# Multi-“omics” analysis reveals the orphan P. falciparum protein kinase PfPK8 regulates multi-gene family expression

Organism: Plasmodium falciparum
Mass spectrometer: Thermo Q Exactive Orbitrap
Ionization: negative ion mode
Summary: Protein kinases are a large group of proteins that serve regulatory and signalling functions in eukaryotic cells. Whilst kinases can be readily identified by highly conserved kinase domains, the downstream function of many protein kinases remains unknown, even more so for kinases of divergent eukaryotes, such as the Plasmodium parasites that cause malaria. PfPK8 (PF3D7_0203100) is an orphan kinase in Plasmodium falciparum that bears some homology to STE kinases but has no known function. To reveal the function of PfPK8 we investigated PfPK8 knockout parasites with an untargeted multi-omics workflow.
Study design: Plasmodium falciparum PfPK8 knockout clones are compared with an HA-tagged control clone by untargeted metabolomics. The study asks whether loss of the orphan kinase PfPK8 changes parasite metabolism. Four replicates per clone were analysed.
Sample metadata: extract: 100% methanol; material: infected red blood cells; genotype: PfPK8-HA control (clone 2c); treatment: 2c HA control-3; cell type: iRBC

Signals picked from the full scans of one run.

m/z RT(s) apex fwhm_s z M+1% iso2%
409.867 1592 8.8e4 11 2 27 -
91.022 1592 7.9e4 32 - - -
462.847 1592 7.0e4 8 2 38 -
442.853 1592 7.0e4 8 - - -
450.842 1592 6.2e4 11 - - -
112.978 1593 1.6e5 22 - - -
344.877 1593 9.0e4 10 - - -
364.873 1593 7.6e4 11 - - -
291.895 1593 7.3e4 15 - - -
352.894 1593 5.6e4 9 - - -
239.930 1593 5.4e4 9 - - -
303.903 1594 1.2e5 12 2 25 -
250.921 1594 1.0e5 9 2 22 -
408.855 1594 8.4e4 10 - - -
397.859 1594 7.9e4 9 - - -
90.971 1594 7.8e4 12 - - -
375.868 1594 7.4e4 8 - - -
311.892 1594 7.2e4 11 - - -
417.856 1594 7.1e4 10 - - -
222.915 1594 5.7e4 20 - - -
840.699 1594 5.2e4 8 - - -
355.873 1595 9.9e4 9 - - -
180.958 1595 8.3e4 22 - - -
500.818 1595 6.7e4 10 - - -
628.770 1595 6.6e4 8 - - -
164.035 1595 6.4e4 26 - - -
328.877 1595 6.0e4 9 - - -
394.850 1595 5.3e4 11 - - -
562.798 1595 5.0e4 7 - - -
112.979 1596 9.8e4 12 - - -
522.806 1596 7.5e4 9 - - -
310.878 1597 2.4e5 7 - - -
416.842 1597 2.3e5 7 - - -
350.870 1597 1.8e5 8 - - -
166.054 1597 1.0e5 30 - - -
456.834 1597 8.7e4 8 - - -
352.864 1597 5.0e4 6 - - -
244.906 1598 3.0e5 7 - - -
432.816 1598 1.6e5 6 - - -
538.780 1598 5.2e4 6 - - -
366.844 1599 1.1e5 6 - - -
90.971 1599 9.5e4 12 - - -
554.754 1599 5.1e4 4 - - -
260.880 1600 2.3e5 8 - - -
326.851 1600 1.9e5 6 - - -
448.789 1600 1.2e5 6 - - -
382.818 1600 8.4e4 6 - - -
304.870 1600 5.6e4 7 - - -
342.825 1602 1.8e5 8 - - -
200.942 1602 1.8e5 18 - - -
464.763 1602 1.0e5 7 - - -
404.826 1602 5.0e4 5 - - -
398.792 1603 9.1e4 7 - - -
96.960 1603 6.0e4 27 - - -
103.015 1603 5.7e4 29 - - -
442.781 1603 5.1e4 7 - - -
156.952 1604 1.2e5 19 - - -
420.800 1604 1.1e5 27 - - -
480.737 1604 1.0e5 7 - - -
580.692 1604 6.6e4 7 - - -
496.712 1605 1.2e5 23 - - -
596.666 1605 8.1e4 10 - - -
458.756 1605 7.8e4 18 - - -
658.668 1605 7.3e4 11 1 20 48
138.941 1607 4.6e5 28 - - -
222.885 1608 1.1e5 27 - - -
520.757 1608 6.6e4 15 - - -
558.712 1608 5.8e4 12 - - -
620.714 1608 5.4e4 19 - - -
516.720 1608 5.1e4 7 - - -
116.969 1609 3.1e5 5 - - -
182.931 1609 2.7e5 27 - - -
156.939 1609 1.1e5 52 - - -
276.854 1610 3.2e5 27 - - -
498.710 1610 5.0e4 16 - - -
185.112 1611 7.6e4 107 - - -
278.852 1611 6.2e4 19 - - -
678.641 1611 6.2e4 21 - - -
282.888 1611 5.7e4 17 - - -
160.931 1612 1.3e5 5 - - -
414.766 1612 1.3e5 25 - - -
624.665 1612 8.9e4 17 - - -
475.731 1612 7.0e4 13 - - -
586.710 1612 6.3e4 6 - - -
816.555 1612 5.1e4 10 - - -
160.964 1613 2.4e5 17 - - -
236.887 1613 1.7e5 16 - - -
116.944 1613 1.4e5 9 - - -
198.925 1613 7.8e4 17 - - -
134.970 1614 1.1e5 23 - - -
738.641 1614 8.7e4 14 - - -
556.708 1614 8.4e4 21 - - -
174.924 1614 8.1e4 15 - - -
360.798 1614 7.9e4 27 - - -
838.598 1614 6.9e4 20 - - -
513.688 1614 6.3e4 4 - - -
640.684 1614 5.8e4 10 - - -
724.621 1614 5.8e4 10 - - -
526.706 1614 5.6e4 10 - - -
160.936 1615 3.2e5 15 - - -
182.910 1615 2.8e5 17 - - -
712.599 1615 2.0e5 19 1 27 78
130.975 1615 1.9e5 25 - - -
320.843 1615 1.7e5 26 - - -
98.949 1615 1.5e5 17 - - -
812.556 1615 1.3e5 17 1 18 77
340.814 1615 9.7e4 16 - - -
172.917 1615 8.3e4 69 - - -
516.682 1615 8.2e4 13 - - -
238.877 1615 7.6e4 15 - - -
244.911 1615 7.3e4 13 - - -
696.623 1615 5.2e4 21 - - -
636.687 1616 3.7e5 16 1 16 55
574.686 1616 3.4e5 17 1 35 -
612.642 1616 2.9e5 19 - - -
498.774 1616 2.6e5 15 - - -
358.799 1616 2.6e5 26 - - -
112.977 1616 1.8e5 6 - - -
320.823 1616 1.5e5 11 - - -
650.597 1616 1.5e5 18 - - -
256.870 1616 1.4e5 14 - - -
500.773 1616 1.0e5 14 - - -
752.553 1616 9.5e4 16 - - -
836.601 1616 9.2e4 13 - - -
555.709 1616 8.1e4 16 - - -
605.687 1616 7.9e4 15 - - -
698.688 1616 7.6e4 14 - - -
434.737 1616 7.4e4 11 - - -
540.727 1616 7.0e4 5 - - -
693.621 1616 5.9e4 5 - - -
487.751 1616 5.9e4 7 - - -
705.646 1616 5.8e4 8 - - -
282.866 1616 5.6e4 8 - - -
694.620 1616 5.5e4 17 - - -
455.752 1616 5.4e4 8 - - -
655.666 1616 5.4e4 13 - - -
875.554 1616 5.3e4 12 - - -
172.926 1617 5.2e5 18 - - -
476.727 1617 2.7e5 14 - - -
139.976 1617 2.5e5 23 - - -
360.862 1617 1.9e5 17 - - -
614.639 1617 1.8e5 15 - - -
736.644 1617 1.8e5 15 1 19 -
95.985 1617 1.5e5 18 - - -
598.732 1617 1.4e5 14 - - -
200.921 1617 1.0e5 16 - - -
102.963 1617 8.9e4 19 - - -
600.730 1617 7.1e4 9 - - -
131.091 1617 7.0e4 107 - - -
798.644 1617 6.9e4 8 - - -
594.664 1617 6.9e4 23 - - -
626.663 1617 6.8e4 11 - - -
394.782 1617 6.5e4 14 - - -
486.752 1617 5.1e4 19 - - -
756.620 1617 5.1e4 11 - - -
674.643 1618 3.5e5 18 1 32 65
514.682 1618 3.1e5 14 - - -
116.973 1618 1.9e5 20 - - -
392.784 1618 1.6e5 15 - - -
568.652 1618 1.2e5 16 - - -
524.708 1618 1.2e5 18 - - -
378.769 1618 1.0e5 12 - - -
625.664 1618 7.7e4 21 - - -
505.730 1618 7.5e4 16 - - -
888.466 1618 7.5e4 19 - - -
570.651 1618 7.4e4 10 - - -
212.942 1618 7.1e4 16 - - -
788.510 1618 6.8e4 8 - - -
890.467 1618 6.0e4 22 - - -
240.857 1619 2.3e5 15 - - -
576.684 1619 1.7e5 19 - - -
242.895 1619 1.6e5 15 - - -
652.595 1619 1.5e5 17 - - -
440.771 1619 1.1e5 14 - - -
750.554 1619 1.1e5 21 - - -
850.511 1619 9.4e4 18 - - -
155.919 1619 8.6e4 17 - - -
876.554 1619 8.5e4 7 - - -
606.686 1619 8.4e4 15 - - -
852.510 1619 7.9e4 11 - - -
506.729 1619 7.8e4 15 - - -
296.824 1619 7.1e4 16 - - -
293.831 1619 6.6e4 11 - - -
914.510 1619 5.8e4 13 - - -
613.643 1619 5.6e4 8 - - -
616.638 1619 5.5e4 9 - - -
695.621 1619 5.4e4 7 - - -
525.707 1620 1.3e5 18 - - -
774.599 1620 1.1e5 22 - - -
776.597 1620 8.0e4 8 - - -
656.665 1620 7.5e4 11 - - -
236.828 1621 5.7e4 8 - - -
874.557 1621 5.5e4 19 - - -
160.931 1622 9.7e4 14 - - -
593.665 1622 9.0e4 10 - - -
154.929 1622 7.5e4 18 - - -
790.511 1622 6.5e4 10 - - -
643.643 1622 5.3e4 17 - - -
91.022 1623 9.7e4 40 - - -
112.997 1623 7.4e4 8 - - -
644.643 1623 6.1e4 11 - - -
116.975 1624 6.0e4 20 - - -
160.927 1624 6.0e4 8 - - -
456.751 1624 5.6e4 12 - - -
706.643 1624 5.6e4 9 - - -
219.175 1625 5.5e4 74 - - -
116.968 1630 2.4e5 5 - - -
116.953 1630 1.4e5 5 - - -
112.979 1630 1.1e5 7 - - -
458.755 1637 6.3e4 17 - - -
90.971 1639 6.3e4 18 - - -
480.737 1640 5.2e4 14 - - -
112.975 1642 1.1e5 27 - - -
112.993 1642 1.1e5 8 - - -
342.825 1642 1.0e5 21 - - -
260.880 1646 1.4e5 32 - - -
278.878 1649 6.9e4 29 1 13 28
204.913 1654 2.7e5 33 - - -
326.851 1657 7.0e4 29 - - -
238.888 1657 6.4e4 33 - - -
244.906 1662 1.0e5 27 - - -
140.966 1662 6.7e4 22 - - -
90.971 1663 9.4e4 31 - - -
112.973 1663 8.5e4 6 - - -
112.977 1664 2.0e5 22 - - -
112.997 1664 1.1e5 19 - - -
262.904 1665 6.0e4 26 - - -
156.943 1665 5.5e4 17 - - -
310.877 1665 5.2e4 25 - - -
184.968 1666 7.4e4 31 - - -
188.939 1666 7.2e4 23 - - -
140.978 1666 6.7e4 27 - - -
222.913 1666 5.5e4 27 - - -
122.968 1667 7.9e4 41 - - -
221.082 1670 2.8e5 13 1 13 -
98.967 1672 8.1e4 9 - - -
112.999 1672 6.7e4 7 - - -
242.175 1672 5.1e4 11 - - -
236.106 1673 2.1e5 12 1 14 -
216.981 1673 1.6e5 10 - - -
164.021 1673 8.0e4 11 - - -
220.146 1673 7.8e4 12 - - -
158.127 1673 5.6e4 18 - - -
207.139 1673 5.4e4 13 - - -
215.165 1674 5.8e4 16 - - -
146.966 1675 4.4e5 7 - - -
107.987 1675 1.4e5 14 - - -
356.172 1675 1.1e5 8 1 16 -
94.993 1675 6.8e4 11 - - -
171.984 1675 6.4e4 13 - - -
98.025 1675 5.4e4 20 - - -
448.230 1676 5.1e4 8 1 14 -
137.024 1677 9.8e4 21 - - -
112.977 1678 2.8e5 8 - - -
151.040 1678 8.0e4 16 - - -
113.036 1678 6.3e4 17 - - -
181.072 1679 1.6e5 23 - - -
167.058 1679 5.3e4 15 - - -
96.977 1680 5.7e4 10 - - -
95.980 1681 7.3e4 12 - - -
96.970 1682 2.8e5 35 - - -
89.024 1683 3.0e5 107 - - -
114.936 1684 4.5e5 5 - - -
116.929 1684 8.7e4 4 - - -
185.105 1684 5.2e4 17 - - -
149.082 1685 5.9e4 17 - - -
152.018 1686 6.8e4 9 - - -
91.040 1686 5.4e4 73 - - -
158.082 1687 6.3e4 69 - - -
411.274 1687 5.6e4 11 2 65 -
775.472 1688 5.3e4 5 - - -
241.072 1688 5.2e4 9 - - -
131.071 1688 5.2e4 5 - - -
112.994 1689 3.3e5 8 - - -
115.040 1689 1.1e5 75 - - -
159.066 1689 8.4e4 24 - - -
392.299 1689 8.2e4 10 - - -
127.040 1689 7.6e4 62 - - -
153.092 1689 6.4e4 16 - - -
193.051 1689 5.4e4 33 - - -
99.045 1690 9.9e4 15 - - -
762.481 1690 7.1e4 10 - - -
700.480 1690 7.1e4 9 - - -
535.310 1690 7.0e4 7 - - -
126.056 1690 5.1e4 52 - - -
255.205 1691 3.3e5 5 - - -
255.269 1691 1.6e5 8 - - -
225.137 1691 1.1e5 4 - - -
103.015 1691 9.1e4 82 - - -
315.229 1691 8.1e4 5 - - -
94.993 1691 8.0e4 7 - - -
283.240 1692 4.3e5 22 1 21 -
321.218 1692 1.6e5 14 - - -
288.156 1692 1.4e5 20 - - -
777.454 1692 8.8e4 13 - - -
371.219 1692 8.2e4 35 - - -
143.035 1692 7.5e4 9 - - -
340.224 1692 6.8e4 5 - - -
235.121 1693 3.2e5 23 1 23 -
221.155 1693 3.1e5 23 1 15 -
495.323 1693 2.7e5 15 - - -
471.263 1693 1.3e5 9 - - -
101.024 1693 1.1e5 6 - - -
714.474 1693 9.4e4 6 - - -
235.170 1693 9.2e4 9 - - -
112.979 1694 3.1e5 17 - - -
225.184 1694 1.8e5 8 - - -
451.244 1694 9.6e4 7 - - -
617.464 1694 5.6e4 8 - - -
292.192 1694 1.6e5 16 - - -
278.148 1694 1.3e5 23 - - -
199.145 1694 1.1e5 21 - - -
155.083 1694 1.0e5 26 - - -
187.098 1694 9.7e4 6 - - -
312.237 1694 9.5e4 12 - - -
452.298 1694 5.3e4 7 - - -
207.150 1695 1.8e5 11 - - -
145.123 1695 1.3e5 20 - - -
286.177 1695 1.1e5 8 - - -
114.990 1695 1.0e5 28 - - -
702.513 1695 9.1e4 11 - - -
474.314 1695 8.9e4 9 - - -
170.119 1695 5.3e4 7 - - -
185.129 1696 1.4e5 21 - - -
154.087 1696 1.1e5 9 - - -
121.041 1696 1.0e5 13 - - -
524.859 1696 1.0e5 7 - - -
673.480 1696 9.8e4 13 - - -
462.246 1697 3.2e5 12 - - -
393.769 1697 2.8e5 14 2 38 -
786.528 1697 2.1e5 12 1 61 -
760.513 1697 1.4e5 7 - - -
386.237 1697 1.3e5 11 - - -
212.835 1697 1.3e5 8 3 42 -
791.545 1697 1.2e5 9 - - -
709.489 1697 1.2e5 9 - - -
228.180 1697 1.2e5 5 - - -
95.954 1697 6.7e4 9 - - -
625.419 1697 6.3e4 11 - - -
274.180 1697 5.9e4 15 - - -
381.203 1697 5.8e4 13 - - -
431.251 1697 5.5e4 10 - - -
148.953 1697 5.1e4 25 - - -
227.140 1698 4.7e5 35 - - -
255.198 1698 3.8e5 10 - - -
242.159 1698 3.3e5 22 - - -
835.534 1698 2.4e5 10 1 67 -
861.550 1698 2.3e5 12 - - -
810.528 1698 1.9e5 5 - - -
152.018 1698 1.9e5 12 - - -
718.534 1698 1.8e5 12 - - -
87.618 1698 7.7e4 14 - - -
742.541 1699 3.7e5 16 - - -
512.345 1699 2.4e5 16 - - -
248.973 1699 1.6e5 9 - - -
241.192 1699 1.4e5 9 - - -
738.511 1699 1.4e5 9 - - -
379.753 1699 1.3e5 7 - - -
483.320 1699 1.3e5 12 - - -
792.550 1699 1.1e5 8 - - -
309.218 1699 6.1e4 11 - - -
565.321 1699 5.9e4 9 - - -
497.334 1700 2.3e5 18 - - -
461.251 1700 1.9e5 5 - - -
255.189 1700 1.5e5 15 - - -
1003.689 1700 1.4e5 20 - - -
340.203 1700 9.5e4 20 - - -
678.561 1700 7.5e4 10 - - -
700.483 1700 6.7e4 4 - - -
225.125 1700 6.6e4 5 - - -
325.214 1701 1.4e5 4 - - -
185.082 1702 6.8e4 10 - - -
731.544 1702 6.4e4 7 - - -
185.155 1703 2.9e5 13 - - -
742.498 1703 2.8e5 14 - - -
778.523 1703 2.1e5 6 - - -
368.227 1703 2.0e5 8 - - -
195.150 1703 1.9e5 17 - - -
659.349 1703 1.5e5 13 - - -
465.308 1703 1.4e5 12 - - -
206.155 1703 8.3e4 18 - - -
112.994 1704 4.7e5 4 - - -
451.394 1704 3.0e5 5 - - -
224.166 1704 2.6e5 35 - - -
245.150 1704 1.7e5 17 - - -
451.831 1704 1.6e5 3 - - -
453.306 1704 1.4e5 29 - - -
339.229 1704 9.2e4 18 - - -
768.553 1704 7.9e4 5 - - -
170.093 1704 7.4e4 13 - - -
451.383 1705 2.6e5 6 - - -
125.072 1705 1.5e5 14 - - -
904.668 1705 1.4e5 25 - - -
145.051 1705 5.3e4 9 - - -
326.188 1706 4.4e5 27 - - -
171.103 1706 2.4e5 48 - - -
169.098 1706 2.3e5 7 - - -
270.182 1706 2.2e5 34 - - -
243.196 1706 1.7e5 15 - - -
270.252 1706 8.7e4 17 - - -
